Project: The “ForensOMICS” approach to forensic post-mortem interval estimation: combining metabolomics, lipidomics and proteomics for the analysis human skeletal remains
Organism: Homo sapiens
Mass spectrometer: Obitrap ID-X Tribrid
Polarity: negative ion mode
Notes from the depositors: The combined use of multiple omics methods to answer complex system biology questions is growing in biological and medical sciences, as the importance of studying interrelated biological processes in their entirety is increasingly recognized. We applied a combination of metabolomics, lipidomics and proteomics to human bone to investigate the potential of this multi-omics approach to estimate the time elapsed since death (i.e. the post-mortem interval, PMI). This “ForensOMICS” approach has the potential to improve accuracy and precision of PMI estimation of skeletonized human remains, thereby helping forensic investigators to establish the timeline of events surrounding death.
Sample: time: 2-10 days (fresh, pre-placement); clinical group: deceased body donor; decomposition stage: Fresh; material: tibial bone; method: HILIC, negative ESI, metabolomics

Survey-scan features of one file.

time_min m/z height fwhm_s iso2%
5.32 530.368 1.4e5 35 -
5.33 659.508 6.6e4 7 -
5.33 673.523 4.9e4 12 -
5.34 855.506 1.7e5 6 14
5.34 598.458 1.2e5 8 -
5.34 923.494 9.9e4 7 -
5.34 733.524 6.5e4 7 -
5.34 633.341 6.3e4 165 -
5.34 771.497 5.0e4 7 -
5.34 709.504 5.0e4 6 -
5.34 697.408 4.8e4 64 -
5.35 873.667 8.7e4 7 22
5.38 1179.733 1.4e5 7 32
5.39 755.565 5.1e4 8 -
5.40 597.450 9.1e4 7 -
5.42 748.509 4.8e4 14 -
5.43 801.585 1.3e5 9 -
5.43 699.539 1.2e5 6 -
5.43 759.538 7.7e4 7 -
5.44 685.479 2.0e5 15 -
5.44 809.485 7.8e4 14 -
5.44 793.544 5.1e4 6 -
5.45 712.498 2.4e5 13 19
5.45 686.483 1.5e5 21 17
5.45 881.522 1.1e5 6 -
5.45 1191.766 7.1e4 6 42
5.45 949.509 6.4e4 6 -
5.45 685.521 5.7e4 7 -
5.45 689.499 5.6e4 8 -
5.45 819.633 5.2e4 10 -
5.46 605.476 5.1e4 6 -
5.49 781.580 2.3e5 9 -
5.49 767.474 4.6e4 22 -
5.50 709.524 6.1e4 12 -
5.51 725.519 7.5e4 10 -
5.51 727.534 5.9e4 7 -
5.53 446.375 8.0e4 7 -
5.53 777.548 5.8e4 15 -
5.54 467.445 1.0e5 7 -
5.54 773.530 9.1e4 6 -
5.54 614.498 6.9e4 5 -
5.54 761.554 6.7e4 7 -
5.54 857.574 5.1e4 10 -
5.54 877.600 4.8e4 17 -
5.55 774.528 9.0e4 12 -
5.56 751.534 8.5e4 15 -
5.56 871.651 6.2e4 7 -
5.57 811.590 6.2e4 62 -
5.59 671.487 9.1e4 12 -
5.59 975.672 8.2e4 29 -
5.59 785.556 6.0e4 9 -
5.59 793.490 7.1e4 9 -
5.61 1002.691 4.6e4 65 -
5.62 641.453 7.8e4 11 -
5.62 976.675 6.1e4 15 -
5.62 827.587 5.5e4 23 -
5.62 740.574 5.3e4 15 -
5.62 1013.705 5.0e4 53 -
5.63 668.472 1.6e5 11 -
5.63 599.466 1.4e5 6 13
5.63 787.570 6.1e4 15 -
5.63 721.523 5.3e4 8 -
5.63 765.459 5.2e4 9 -
5.63 1020.700 5.0e4 37 -
5.65 523.362 1.5e5 5 -
5.66 775.571 1.9e5 8 -
5.66 543.436 7.5e4 7 -
5.66 657.472 7.2e4 6 -
5.66 611.466 7.1e4 6 -
5.66 640.423 5.6e4 4 -
5.67 779.565 2.0e5 14 -
5.67 526.446 1.9e5 6 -
5.67 667.469 7.8e4 12 -
5.67 516.417 6.8e4 7 -
5.67 972.694 6.0e4 56 -
5.67 767.564 5.6e4 9 -
5.68 582.878 5.7e4 142 -
5.74 769.580 6.7e4 20 -
5.74 703.513 2.4e5 7 -
5.74 801.586 1.6e5 6 -
5.74 694.488 1.4e5 12 -
5.74 806.584 8.8e4 14 -
5.74 800.543 8.3e4 6 -
5.74 940.714 7.3e4 25 -
5.74 956.705 7.1e4 29 -
5.74 735.539 6.9e4 16 -
5.74 789.542 4.7e4 7 -
5.75 809.611 1.6e5 8 -
5.75 921.664 1.5e5 10 -
5.75 793.580 1.1e5 10 -
5.76 409.309 9.8e4 6 -
5.77 723.544 5.5e4 9 -
5.77 897.626 5.4e4 17 -
5.78 552.462 2.6e5 6 -
5.78 805.580 2.0e5 13 -
5.78 569.452 9.8e4 6 -
5.78 810.615 8.9e4 7 -
5.78 542.433 8.2e4 6 -
5.78 922.667 7.7e4 13 -
5.78 833.650 6.4e4 14 -
5.78 797.604 5.8e4 9 -
5.78 666.439 5.1e4 6 -
5.80 665.498 1.2e5 9 -
5.81 841.616 2.2e5 6 24
5.81 819.597 1.1e5 25 -
5.82 955.700 1.3e5 37 -
5.83 781.580 2.2e5 7 -
5.83 731.545 7.6e4 8 -
5.83 857.575 6.7e4 8 -
5.84 831.597 1.4e5 9 -
5.84 745.597 8.2e4 7 -
5.85 845.574 7.1e4 10 -
5.87 835.532 8.6e4 7 -
5.87 667.513 6.0e4 11 -
5.87 858.578 5.3e4 6 -
5.88 691.512 9.8e4 6 -
5.88 898.627 5.7e4 22 -
5.89 822.615 1.8e5 27 -
5.89 369.157 1.4e5 224 -
5.89 882.635 5.9e4 35 -
5.89 970.682 5.6e4 41 -
5.89 937.510 5.5e4 6 -
5.89 706.597 4.8e4 7 -
5.89 875.582 4.5e4 7 -
5.89 723.518 4.4e4 5 -
5.90 883.591 7.5e4 7 -
5.90 545.314 4.7e4 35 -
5.91 953.534 6.6e4 6 -
5.93 668.472 1.5e5 10 -
5.93 939.710 1.4e5 22 -
5.93 869.522 1.2e5 5 -
5.93 737.555 1.1e5 7 -
5.93 641.453 7.4e4 8 -
5.93 660.431 5.0e4 6 -
5.94 651.482 1.6e5 8 -
5.94 739.571 1.4e5 12 -
5.94 745.549 1.2e5 8 -
5.94 725.555 7.3e4 6 -
5.94 827.600 5.8e4 4 -
5.95 645.485 1.0e5 6 40
5.95 673.514 6.4e4 7 -
5.96 729.529 6.2e4 10 -
5.97 1024.732 9.1e4 37 -
5.98 639.482 2.0e5 6 11
5.98 826.560 5.2e4 6 -
5.99 694.488 1.7e5 9 -
5.99 753.584 1.5e5 8 -
5.99 667.469 1.4e5 8 -
5.99 998.716 1.2e5 47 -
5.99 881.631 9.3e4 37 -
5.99 896.651 6.6e4 8 -
5.99 920.651 4.7e4 30 -
6.00 559.345 1.4e5 154 -
6.00 879.616 7.7e4 37 -
6.00 747.563 7.7e4 7 -
6.00 791.475 7.3e4 7 -
6.00 783.597 6.9e4 8 -
6.01 857.615 5.0e4 11 -
6.02 749.555 1.1e5 8 -
6.02 759.565 9.6e4 8 -
6.02 919.648 7.2e4 21 -
6.02 673.501 6.4e4 7 -
6.04 611.466 1.6e5 7 12
6.04 833.572 6.9e4 9 -
6.04 795.506 6.6e4 7 -
6.04 657.472 4.5e4 5 -
6.04 692.539 4.4e4 21 -
6.05 752.574 2.1e5 9 -
6.05 699.527 1.3e5 27 -
6.05 718.536 7.9e4 7 -
6.05 969.679 7.7e4 36 -
6.05 895.647 7.6e4 12 -
6.06 1049.706 4.5e4 34 -
6.07 781.609 1.2e5 9 -
6.07 776.573 6.9e4 10 -
6.07 845.612 4.5e4 24 -
6.08 667.512 1.9e5 6 13
6.08 1023.729 1.2e5 38 -
6.08 726.385 6.2e4 63 -
6.08 560.347 5.3e4 64 -
6.08 899.534 4.8e4 7 -
6.08 877.599 4.5e4 8 -
6.09 1007.735 2.5e5 32 -
6.09 666.500 1.6e5 6 -
6.09 831.547 1.5e5 6 -
6.09 861.547 1.1e5 5 -
6.09 588.474 1.0e5 6 -
6.10 598.503 2.4e5 7 -
6.10 775.570 1.4e5 11 -
6.10 615.494 9.1e4 7 -
6.10 712.480 6.4e4 7 -
6.10 760.511 4.8e4 10 -
6.11 1068.665 2.3e5 6 24
6.11 691.536 8.6e4 20 -
6.11 922.610 5.0e4 6 -
6.12 825.605 1.3e5 21 -
6.12 945.664 1.1e5 28 -
6.13 829.615 2.4e5 6 -
6.13 793.610 2.2e5 10 -
6.13 994.683 6.4e4 39 -
